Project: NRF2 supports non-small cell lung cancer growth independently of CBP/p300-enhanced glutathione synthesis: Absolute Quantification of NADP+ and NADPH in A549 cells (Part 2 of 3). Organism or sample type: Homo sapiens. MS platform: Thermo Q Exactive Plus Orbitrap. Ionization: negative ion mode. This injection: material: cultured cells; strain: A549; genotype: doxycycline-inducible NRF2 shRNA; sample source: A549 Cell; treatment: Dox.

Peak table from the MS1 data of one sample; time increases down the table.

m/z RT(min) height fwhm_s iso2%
214.145 0.41 3.5e5 5 -
313.079 0.41 2.5e5 2 -
404.233 0.41 2.2e5 2 -
181.992 0.41 1.4e5 2 -
126.996 0.41 1.2e5 2 -
410.222 0.41 1.2e5 1 -
103.040 0.41 1.1e5 1 -
222.091 0.41 9.9e4 1 -
385.179 0.41 8.6e4 2 -
265.148 0.41 8.4e4 1 -
355.168 0.41 7.7e4 1 -
224.028 0.41 2.0e6 2 7
175.043 0.41 1.9e6 2 -
240.059 0.41 1.4e6 3 -
233.106 0.41 1.0e6 2 -
421.002 0.41 3.9e5 4 -
283.029 0.41 3.9e5 5 -
260.125 0.41 3.6e5 1 -
421.156 0.41 2.5e5 1 -
621.002 0.41 2.3e5 3 -
218.964 0.41 2.2e5 2 -
285.065 0.41 2.0e5 2 -
286.081 0.41 1.1e5 2 -
636.350 0.41 8.6e4 1 -
137.025 0.41 8.2e4 2 -
138.988 0.41 6.2e4 4 -
434.266 0.42 1.7e6 2 -
241.057 0.42 1.0e6 3 -
366.994 0.42 9.5e5 4 -
216.124 0.42 9.0e5 2 -
431.184 0.42 7.5e5 1 -
420.251 0.42 7.3e5 1 -
414.262 0.42 6.1e5 2 -
343.171 0.42 3.8e5 2 -
297.048 0.42 3.6e5 2 -
247.170 0.42 3.5e5 2 -
503.006 0.42 2.2e5 7 -
165.041 0.42 2.0e5 5 -
554.962 0.42 1.4e5 1 -
472.958 0.42 8.0e4 2 -
